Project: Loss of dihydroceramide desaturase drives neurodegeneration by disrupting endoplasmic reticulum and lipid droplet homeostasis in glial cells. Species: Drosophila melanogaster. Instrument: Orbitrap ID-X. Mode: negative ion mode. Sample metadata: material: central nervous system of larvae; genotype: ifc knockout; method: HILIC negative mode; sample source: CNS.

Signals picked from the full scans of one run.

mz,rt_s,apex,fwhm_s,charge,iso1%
74.994,506,1.7e3,17,-,-
130.087,508,2.2e4,120,-,-
172.063,508,5.4e3,71,-,-
154.947,508,5.3e3,25,-,-
162.031,508,4.7e3,38,-,-
158.036,508,3.4e3,35,-,-
153.030,508,3.2e3,42,-,-
146.966,508,2.4e3,29,-,-
131.035,508,2.3e3,40,-,-
135.020,508,2.1e3,58,-,-
158.082,508,2.0e3,13,-,-
110.036,508,1.8e3,13,-,-
84.009,508,1.8e3,33,-,-
98.025,510,2.4e4,10,-,-
102.020,510,4.7e3,216,-,-
115.051,510,2.6e3,12,-,-
135.056,510,2.1e3,46,-,-
99.045,510,1.8e3,23,-,-
118.951,511,2.6e3,13,-,-
122.025,511,2.5e3,13,-,-
146.025,511,2.2e3,38,-,-
134.036,511,1.9e3,10,-,-
149.036,511,1.8e3,42,-,-
190.073,511,1.8e3,44,-,-
87.003,511,1.7e3,10,-,-
74.025,513,2.4e4,12,-,-
137.035,513,4.7e3,44,-,-
166.957,513,4.5e3,12,-,-
87.045,513,2.9e3,23,-,-
112.004,513,2.6e3,12,-,-
136.040,513,2.5e3,17,-,-
189.040,513,2.3e3,13,-,-
101.061,513,2.3e3,12,-,-
117.046,513,1.8e3,12,-,-
126.031,513,1.8e3,44,-,-
129.038,513,1.8e3,15,-,-
116.959,513,1.7e3,31,-,-
174.957,515,2.3e4,37,-,-
157.052,515,1.2e4,12,-,-
114.020,515,9.8e3,303,-,-
114.056,515,7.0e3,317,-,-
240.871,515,5.1e3,17,-,-
157.123,515,5.1e3,8,-,-
442.018,515,5.0e3,10,-,-
118.041,515,4.4e3,46,-,-
181.052,515,4.2e3,31,-,-
111.056,515,3.4e3,19,-,-
174.954,515,3.1e3,37,-,-
100.040,515,3.0e3,10,-,-
162.893,515,3.0e3,10,-,-
110.025,515,3.0e3,13,-,-
122.967,515,2.9e3,15,-,-
160.893,515,2.7e3,13,-,-
130.931,515,2.4e3,27,-,-
159.894,515,2.4e3,12,-,-
143.108,515,2.4e3,83,-,-
183.067,515,2.1e3,87,-,-
156.895,515,2.0e3,10,-,-
130.051,517,4.4e3,39,-,-
237.871,517,2.9e3,19,-,-
94.030,517,2.6e3,44,-,-
129.030,517,2.4e3,15,-,-
73.029,517,2.0e3,35,-,-
224.916,517,1.9e3,38,-,-
113.036,519,1.9e4,56,-,-
144.975,519,6.0e3,81,-,-
117.019,519,5.2e3,108,-,-
94.979,519,4.8e3,12,-,-
137.035,519,4.6e3,10,-,-
142.041,519,3.8e3,27,-,-
139.051,519,3.2e3,40,-,-
171.102,519,3.1e3,15,-,-
238.870,519,2.7e3,21,-,-
150.056,519,2.4e3,65,-,-
234.872,519,2.3e3,25,-,-
194.868,519,2.3e3,64,-,-
154.942,519,2.1e3,25,-,-
174.947,519,2.0e3,35,-,-
74.994,519,2.0e3,19,-,-
85.004,519,1.9e3,15,-,-
168.020,519,1.8e3,102,-,-
170.036,519,1.8e3,64,-,-
98.025,521,2.3e4,15,-,-
255.229,521,1.2e4,29,-,-
148.040,521,1.0e4,303,1,12
172.958,521,6.7e3,33,-,-
283.259,521,5.9e3,23,-,-
166.957,521,5.6e3,23,-,-
125.900,521,4.6e3,15,-,-
164.072,521,4.1e3,15,-,-
155.046,521,3.8e3,21,-,-
144.056,521,3.6e3,13,-,-
154.026,521,3.4e3,70,-,-
124.040,521,3.2e3,35,-,-
188.939,521,2.5e3,38,-,-
161.047,521,2.4e3,29,-,-
117.046,521,2.0e3,64,-,-
165.067,521,1.8e3,17,-,-
162.960,521,1.7e3,35,-,-
114.936,523,6.9e3,127,-,-
159.031,523,6.5e3,31,-,-
93.019,523,4.6e3,62,-,-
136.052,523,4.3e3,91,-,-
169.098,523,2.8e3,35,-,-
115.051,523,2.7e3,48,-,-
123.056,523,2.7e3,15,-,-
134.036,523,2.3e3,29,-,-
110.036,523,2.1e3,17,-,-
150.989,523,1.8e3,73,-,-
68.014,525,1.6e4,185,-,-
68.013,525,3.9e3,173,-,-
112.004,525,3.0e3,13,-,-
93.035,525,2.9e3,25,-,-
105.046,525,2.3e3,15,-,-
143.071,525,2.1e3,38,-,-
123.020,525,2.0e3,13,-,-
85.004,525,1.8e3,19,-,-
76.970,527,4.7e3,25,-,-
130.931,527,2.3e3,11,-,-
122.024,527,2.1e3,13,-,-
122.967,527,2.0e3,15,-,-
132.030,527,1.7e3,98,-,-
84.020,527,1.7e3,44,-,-
157.052,529,1.2e4,13,-,-
116.934,529,3.2e3,15,-,-
144.020,529,3.1e3,27,-,-
87.045,529,2.9e3,11,-,-
154.942,529,2.4e3,11,-,-
146.036,529,2.1e3,41,-,-
136.040,531,2.5e3,15,-,-
132.057,531,2.5e3,19,-,-
127.015,531,2.1e3,19,-,-
104.035,531,1.9e3,11,-,-
111.009,531,1.7e3,29,-,-
144.030,531,1.7e3,21,-,-
83.024,533,5.8e3,60,-,-
133.041,534,4.3e3,46,-,-
106.041,534,3.9e3,25,-,-
160.025,534,3.3e3,33,-,-
103.015,534,2.5e3,19,-,-
117.928,534,2.4e3,23,-,-
147.030,536,3.7e3,23,-,-
127.051,536,3.4e3,48,-,-
191.017,536,3.3e3,31,-,-
144.057,536,2.9e3,14,-,-
294.916,536,2.9e3,46,-,-
122.025,536,2.5e3,15,-,-
316.897,536,2.1e3,37,-,-
548.869,536,2.1e3,10,-,-
129.039,536,1.9e3,58,-,-
156.041,536,1.9e3,29,-,-
110.036,536,1.9e3,43,-,-
82.041,536,1.8e3,19,-,-
148.061,536,1.7e3,56,-,-
109.041,538,5.2e3,73,-,-
107.025,538,4.9e3,91,-,-
173.494,538,4.6e3,27,-,-
129.019,538,3.4e3,21,-,-
124.040,538,3.3e3,19,-,-
129.056,538,3.3e3,25,-,-
112.004,538,3.0e3,17,-,-
158.036,538,2.9e3,21,-,-
143.035,538,2.6e3,25,-,-
151.051,538,2.2e3,79,-,-
150.056,538,2.2e3,23,-,-
174.041,538,1.8e3,16,-,-
101.061,538,1.8e3,15,-,-
108.045,538,1.8e3,23,-,-
145.041,538,1.7e3,187,-,-
99.926,540,7.9e3,23,-,-
116.927,540,6.9e3,10,-,-
76.970,540,5.0e3,52,-,-
181.052,540,3.0e3,10,-,-
81.046,540,2.6e3,19,-,-
172.958,540,2.1e3,12,-,-
143.071,540,1.8e3,41,-,-
135.056,540,1.8e3,27,-,-
338.989,542,1.6e4,16,-,-
94.980,542,8.0e3,10,-,-
184.986,542,4.6e3,21,-,-
156.943,542,4.4e3,27,-,-
137.036,542,4.3e3,29,-,-
108.020,542,3.2e3,8,-,-
120.057,542,3.0e3,8,-,-
118.041,542,2.9e3,8,-,-
146.046,542,1.7e3,21,-,-
96.009,544,5.1e3,87,-,-
98.967,544,2.6e3,17,-,-
135.045,546,7.7e3,27,-,-
122.036,546,2.6e3,58,-,-
139.051,546,2.5e3,10,-,-
74.994,546,2.4e3,29,-,-
130.931,546,1.8e3,17,-,-
74.025,548,2.3e4,23,-,-
89.024,548,1.6e4,60,-,-
157.052,548,1.1e4,14,-,-
255.229,548,1.1e4,33,-,-
78.959,548,9.6e3,14,-,-
196.936,548,3.8e3,23,-,-
164.072,548,3.4e3,27,-,-
147.030,548,3.2e3,35,-,-
93.035,548,2.8e3,21,-,-
122.025,548,2.7e3,10,-,-
144.057,548,2.7e3,12,-,-
157.949,548,2.5e3,12,-,-
132.057,548,2.4e3,19,-,-
169.098,548,2.4e3,54,-,-
127.015,548,2.1e3,8,-,-
100.004,548,2.0e3,67,-,-
138.935,548,2.0e3,12,-,-
171.139,548,1.8e3,98,-,-
142.051,550,5.3e3,19,-,-
272.934,550,3.4e3,73,-,-
162.982,550,3.2e3,44,-,-
110.025,550,3.1e3,21,-,-
112.040,550,2.9e3,19,-,-
171.103,550,2.8e3,35,-,-
108.020,550,2.6e3,12,-,-
105.046,550,2.5e3,29,-,-
103.015,550,2.4e3,25,-,-
73.029,550,2.1e3,33,-,-
85.004,550,1.8e3,19,-,-
94.991,552,2.0e3,8,-,-
101.061,552,1.8e3,44,-,-
117.019,554,3.8e3,17,-,-
87.003,554,1.7e3,27,-,-
142.041,556,2.8e3,19,-,-
196.867,556,2.1e3,68,-,-
150.056,556,2.0e3,10,-,-
107.050,556,2.0e3,19,-,-
91.030,558,2.2e4,41,-,-
157.052,558,1.0e4,10,-,-
78.959,558,8.1e3,10,-,-
85.029,558,2.8e3,14,-,-
158.950,558,2.5e3,27,-,-
127.897,558,2.0e3,52,-,-
155.036,558,1.8e3,35,-,-
470.881,558,1.7e3,41,-,-
234.924,560,2.1e4,116,-,-
96.959,560,6.4e3,79,-,-
138.031,560,4.6e3,31,-,-
130.051,560,4.2e3,52,-,-
124.040,560,4.0e3,27,-,-
158.036,560,3.4e3,12,-,-
170.997,560,3.2e3,102,-,-
129.056,560,3.0e3,14,-,-
87.045,560,2.9e3,25,-,-
120.057,560,2.9e3,37,-,-
112.937,560,2.7e3,16,-,-
138.935,560,2.5e3,29,-,-
160.015,560,2.0e3,48,-,-
144.066,560,1.8e3,21,-,-
127.015,560,1.8e3,17,-,-
126.903,562,9.0e3,25,-,-
175.960,562,4.0e3,35,-,-
133.041,562,4.0e3,17,-,-
176.961,562,4.0e3,29,-,-
135.945,562,3.1e3,10,-,-
116.934,562,3.0e3,37,-,-
81.046,562,2.3e3,14,-,-
234.920,562,2.0e3,54,-,-
146.036,562,1.8e3,10,-,-
107.934,564,4.4e3,95,-,-
112.040,564,2.9e3,23,-,-
136.040,564,2.9e3,37,-,-
112.004,564,2.7e3,35,-,-
130.931,564,2.1e3,33,-,-
144.057,565,2.7e3,15,-,-
127.051,565,2.6e3,12,-,-
123.056,565,2.5e3,33,-,-
150.056,565,2.0e3,14,-,-
81.046,567,2.5e3,15,-,-
115.040,567,2.2e3,12,-,-
724.834,567,2.0e3,48,-,-
99.045,567,1.8e3,31,-,-
327.844,567,1.7e3,42,-,-
173.495,569,4.5e3,19,-,-
108.020,569,3.1e3,35,-,-
110.025,569,3.0e3,12,-,-
142.041,569,2.7e3,10,-,-
122.025,569,2.6e3,29,-,-
135.056,569,1.9e3,14,-,-
526.885,571,7.2e3,29,-,-
94.013,571,4.9e3,135,-,-
144.975,571,4.5e3,12,-,-
137.036,571,4.3e3,23,-,-
117.019,571,3.5e3,8,-,-
94.030,571,2.8e3,17,-,-
85.029,571,2.7e3,12,-,-
209.009,571,2.6e3,8,-,-
98.967,571,2.5e3,10,-,-
350.913,571,1.9e3,33,-,-
182.036,571,1.8e3,64,-,-
113.036,573,1.8e4,73,-,-
326.846,573,6.9e3,44,-,-
164.072,573,3.7e3,41,-,-
181.052,573,3.7e3,95,-,-
125.036,573,3.6e3,15,-,-
162.982,573,3.3e3,35,-,-
156.941,573,3.3e3,58,-,-
118.041,573,3.0e3,21,-,-
252.934,573,2.9e3,114,-,-
184.986,573,2.7e3,10,-,-
107.050,573,2.1e3,37,-,-
122.036,573,2.1e3,31,-,-
326.347,573,2.0e3,48,-,-
87.003,573,1.9e3,14,-,-
134.036,573,1.8e3,39,-,-
108.045,573,1.8e3,31,-,-
572.813,573,1.7e3,89,-,-
109.041,575,5.5e3,27,-,-
111.056,575,3.3e3,23,-,-
103.015,575,2.6e3,15,-,-
157.949,575,2.3e3,41,-,-
212.913,575,2.1e3,166,-,-
123.020,575,1.8e3,54,-,-
105.046,577,2.6e3,19,-,-
158.036,577,2.4e3,14,-,-
115.051,577,2.4e3,14,-,-
146.036,577,1.8e3,15,-,-
84.009,577,1.8e3,45,-,-
200.953,579,3.0e3,172,-,-
129.056,579,2.9e3,17,-,-
372.903,581,1.5e4,166,-,-
255.229,581,9.8e3,13,-,-
135.945,581,9.2e3,35,-,-
124.040,581,3.6e3,12,-,-
172.063,581,3.5e3,44,-,-
392.877,581,3.4e3,112,-,-
154.026,581,3.1e3,25,-,-
279.233,581,2.9e3,52,-,-
100.040,581,2.7e3,12,-,-
171.103,581,2.5e3,23,-,-
146.025,581,2.0e3,52,-,-
157.123,583,5.1e3,31,-,-
95.980,583,4.7e3,10,-,-
93.019,583,4.7e3,43,-,-
137.940,583,3.8e3,19,-,-
171.067,583,3.6e3,42,-,-
175.960,583,3.4e3,12,-,-
327.346,583,2.6e3,33,-,-
184.985,583,2.6e3,15,-,-
115.051,583,2.5e3,19,-,-
350.913,583,2.3e3,23,-,-
113.024,583,2.2e3,25,-,-
155.036,583,1.9e3,27,-,-
73.029,583,1.9e3,15,-,-
127.897,583,1.8e3,13,-,-
84.009,583,1.7e3,12,-,-
133.041,585,4.1e3,13,-,-
132.057,585,2.7e3,85,-,-
71.014,585,2.0e3,13,-,-
194.047,585,1.8e3,29,-,-
91.030,587,2.3e4,21,-,-
99.926,587,2.0e4,8,-,-
194.906,587,1.8e4,8,-,-
141.021,587,1.3e4,255,-,-
116.927,587,1.3e4,8,-,-
157.052,587,9.9e3,13,-,-
117.929,587,5.8e3,10,-,-
129.019,587,3.5e3,15,-,-
118.041,587,3.3e3,12,-,-
93.035,587,3.3e3,25,-,-
85.029,587,3.0e3,48,-,-
172.958,587,2.9e3,10,-,-
114.934,587,2.8e3,12,-,-
112.040,587,2.7e3,13,-,-
115.040,587,2.7e3,31,-,-
195.906,587,2.4e3,10,-,-
81.046,587,2.1e3,13,-,-
127.015,587,2.0e3,40,-,-
143.071,587,1.9e3,25,-,-
145.052,587,1.8e3,27,-,-
134.061,587,1.7e3,58,-,-
132.020,589,6.2e3,25,-,-
97.040,589,6.2e3,46,-,-
74.994,589,3.2e3,10,-,-
122.025,589,2.5e3,23,-,-
143.036,589,2.3e3,17,-,-
214.933,589,2.3e3,164,-,-
134.036,589,1.8e3,69,-,-
135.056,589,1.7e3,21,-,-
135.045,591,9.1e3,50,-,-
144.975,591,5.1e3,23,-,-
102.056,591,5.0e3,164,-,-
117.019,591,4.3e3,83,-,-
196.936,591,4.0e3,48,-,-
158.950,591,3.8e3,39,-,-
123.056,591,3.6e3,27,-,-
141.030,591,3.5e3,10,-,-
129.056,591,3.4e3,27,-,-
144.020,591,2.9e3,41,-,-
110.036,591,1.8e3,15,-,-
156.041,591,1.8e3,27,-,-
126.903,592,8.9e3,19,-,-
142.051,592,5.1e3,42,-,-
138.935,592,3.3e3,37,-,-
143.035,592,3.1e3,17,-,-
147.030,592,2.6e3,37,-,-
120.057,592,2.6e3,19,-,-
